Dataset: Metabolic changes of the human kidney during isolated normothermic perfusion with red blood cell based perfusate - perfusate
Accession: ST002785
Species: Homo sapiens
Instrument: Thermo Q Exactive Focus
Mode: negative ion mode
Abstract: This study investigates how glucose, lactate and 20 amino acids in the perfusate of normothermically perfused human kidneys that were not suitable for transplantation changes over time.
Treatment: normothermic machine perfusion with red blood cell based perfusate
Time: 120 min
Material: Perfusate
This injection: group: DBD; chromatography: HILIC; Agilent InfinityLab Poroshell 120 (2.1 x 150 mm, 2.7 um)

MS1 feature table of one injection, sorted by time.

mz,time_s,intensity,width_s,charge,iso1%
278.816,754,5.4e4,3,-,-
443.951,754,2.4e5,15,-,-
568.914,754,2.3e5,11,-,-
96.976,754,1.8e5,12,-,-
606.953,754,1.6e5,13,-,-
684.855,754,1.5e5,14,-,-
389.005,754,1.0e5,11,-,-
314.968,754,9.8e4,13,-,-
542.832,754,9.2e4,11,-,-
547.935,754,8.9e4,14,-,-
439.107,754,8.4e4,15,-,-
738.996,754,7.5e4,6,-,-
157.005,754,6.9e4,1,-,-
254.897,754,5.6e4,8,-,-
362.948,754,1.6e5,15,-,-
145.970,754,1.5e5,9,-,-
265.016,754,1.4e5,12,-,-
82.003,754,1.4e5,1,-,-
282.957,754,1.2e5,13,-,-
143.999,754,9.7e4,16,-,-
766.856,754,9.6e4,8,-,-
169.011,754,9.2e4,12,-,-
141.052,755,1.5e5,8,-,-
223.109,755,8.0e4,5,-,-
265.148,755,5.7e4,7,-,-
127.996,755,5.3e4,5,-,-
446.899,755,4.2e4,2,-,-
95.980,755,1.8e5,4,-,-
302.927,755,1.0e5,3,-,-
650.915,755,1.0e5,8,-,-
434.919,755,1.0e5,9,-,-
510.024,755,5.7e4,6,-,-
97.026,755,5.0e4,18,-,-
279.066,755,4.9e4,2,-,-
248.996,755,2.0e5,19,-,-
662.873,755,1.9e5,14,-,-
346.928,755,1.8e5,20,-,-
82.003,755,1.8e5,7,-,-
173.957,755,1.4e5,10,-,-
171.986,755,1.3e5,7,-,-
446.880,755,1.0e5,8,-,-
197.012,755,9.6e4,4,-,-
503.881,755,8.6e4,5,-,-
448.949,755,8.5e4,6,-,-
368.910,755,8.2e4,8,-,-
718.793,755,8.1e4,14,-,-
522.830,755,7.6e4,11,-,-
518.971,755,6.6e4,6,-,-
118.969,755,5.5e4,9,-,-
194.410,755,4.5e4,3,-,-
311.085,755,4.0e4,4,-,-
114.934,756,2.4e5,14,-,-
232.979,756,2.1e5,12,-,-
383.930,756,1.4e5,17,-,-
171.139,756,1.3e5,644,-,-
492.890,756,1.2e5,7,-,-
462.879,756,1.2e5,2,-,-
570.893,756,1.1e5,12,-,-
396.971,756,9.1e4,15,-,-
76.970,756,8.8e4,5,-,-
450.913,756,6.0e4,3,-,-
658.774,756,5.9e4,2,-,-
510.873,756,4.5e4,3,-,-
486.911,756,2.6e5,15,-,-
470.032,756,1.9e5,11,-,-
232.965,756,1.3e5,20,-,-
423.928,756,1.0e5,11,-,-
392.937,756,7.4e4,10,-,-
119.069,756,6.1e4,27,-,-
237.035,756,6.0e4,17,-,-
444.900,756,5.9e4,4,-,-
232.915,756,5.6e4,2,-,-
557.924,756,5.0e4,3,-,-
295.919,756,4.4e4,3,-,-
143.991,756,2.2e5,16,-,-
553.010,756,1.6e5,7,-,-
124.001,756,1.5e5,22,-,-
440.898,756,9.4e4,14,-,-
417.869,756,8.8e4,17,-,-
340.989,756,8.7e4,18,-,-
137.036,756,8.3e4,10,-,-
418.893,756,5.1e4,3,-,-
474.941,756,4.9e4,4,-,-
118.927,757,1.9e5,10,-,-
147.066,757,1.1e5,29,-,-
163.087,757,1.1e5,65,-,-
196.864,757,9.6e4,10,-,-
347.019,757,9.5e4,11,-,-
171.027,757,8.4e4,18,-,-
188.059,757,8.0e4,11,-,-
455.013,757,6.9e4,6,-,-
174.894,757,2.2e5,4,-,-
451.087,757,1.7e5,9,-,-
192.911,757,1.4e5,10,-,-
412.966,757,1.2e5,13,-,-
123.025,757,1.0e5,15,-,-
534.066,757,7.4e4,2,-,-
272.883,757,7.3e4,16,-,-
629.938,757,5.7e4,3,-,-
419.928,757,5.5e4,4,-,-
592.108,757,5.1e4,3,-,-
219.175,757,5.0e4,19,-,-
434.948,757,2.3e5,14,-,-
248.986,757,2.3e5,32,-,-
406.887,757,2.3e5,17,-,-
373.010,757,2.1e5,10,-,-
566.027,757,2.0e5,24,-,-
411.990,757,1.6e5,10,-,-
330.999,757,1.5e5,14,-,-
471.008,757,1.1e5,10,-,-
633.033,757,9.9e4,10,-,-
362.897,757,9.4e4,9,-,-
222.930,757,7.7e4,11,-,-
458.880,757,6.1e4,3,-,-
296.913,757,4.3e4,3,-,-
80.012,758,1.8e5,37,-,-
516.951,758,1.7e5,4,-,-
330.963,758,1.0e5,13,-,-
493.993,758,9.7e4,8,-,-
287.977,758,7.1e4,15,-,-
680.954,758,6.3e4,5,-,-
116.035,758,4.4e4,5,-,-
656.994,758,1.7e5,9,-,-
598.953,758,8.1e4,15,-,-
505.931,758,7.4e4,6,-,-
475.920,758,7.4e4,3,-,-
444.927,758,6.7e4,4,-,-
478.841,758,6.3e4,2,-,-
658.973,758,5.8e4,9,-,-
337.236,758,5.6e4,5,-,-
298.905,758,5.5e4,3,-,-
474.045,758,5.2e4,3,-,-
435.908,758,5.1e4,3,-,-
272.958,758,4.8e4,6,-,-
451.983,758,4.8e4,8,-,-
115.007,758,2.3e5,4,-,-
84.991,758,1.3e5,32,-,-
183.013,758,1.9e5,22,-,-
260.975,758,1.7e5,18,-,-
310.934,758,1.4e5,16,-,-
366.946,758,9.9e4,12,-,-
369.980,758,7.8e4,8,-,-
386.885,758,7.4e4,17,-,-
332.909,758,5.3e4,2,-,-
242.944,759,2.2e5,25,-,-
128.004,759,1.9e5,19,-,-
412.991,759,1.1e5,4,-,-
96.977,759,9.9e4,6,-,-
151.051,759,9.7e4,17,-,-
223.108,759,8.4e4,8,-,-
224.165,759,5.7e4,5,-,-
99.032,759,4.7e4,12,-,-
330.989,759,1.3e5,13,-,-
738.996,759,6.1e4,4,-,-
376.906,759,3.6e4,2,-,-
201.412,759,9.6e4,7,-,-
658.774,759,7.2e4,10,-,-
452.063,759,5.4e4,2,-,-
279.066,759,4.9e4,11,-,-
488.890,760,1.4e5,13,-,-
224.096,760,7.3e4,10,-,-
466.933,760,6.9e4,8,-,-
116.072,760,6.6e4,11,-,-
576.971,760,6.6e4,3,-,-
511.108,760,5.5e4,11,-,-
462.880,760,4.7e4,4,-,-
629.937,760,4.7e4,2,-,-
287.397,760,4.2e4,2,-,-
279.064,760,4.2e4,2,-,-
670.010,760,1.1e5,17,-,-
510.873,760,5.7e4,6,-,-
118.933,760,3.4e4,2,-,-
485.026,761,7.4e4,23,-,-
254.897,761,5.5e4,12,-,-
288.082,761,4.0e4,4,-,-
127.996,761,5.4e4,4,-,-
244.962,762,6.4e4,10,-,-
280.968,762,6.2e4,20,-,-
162.978,762,4.5e4,3,-,-
418.893,762,4.4e4,12,-,-
113.993,762,3.1e4,6,-,-
168.980,762,7.0e4,9,-,-
298.905,762,5.7e4,11,-,-
458.879,762,4.1e4,3,-,-
410.887,762,8.1e4,3,-,-
408.867,762,6.9e4,6,-,-
548.911,762,5.6e4,4,-,-
614.985,762,4.5e4,4,-,-
534.067,762,4.4e4,2,-,-
370.077,763,1.0e5,10,-,-
164.978,763,1.5e5,23,-,-
141.053,763,1.4e5,4,-,-
233.154,763,1.1e5,15,-,-
76.979,763,6.5e4,8,-,-
337.236,763,4.8e4,5,-,-
118.969,763,4.0e4,4,-,-
364.877,764,9.3e4,13,-,-
196.866,764,8.5e4,8,-,-
390.063,764,7.4e4,15,-,-
206.950,764,4.8e4,2,-,-
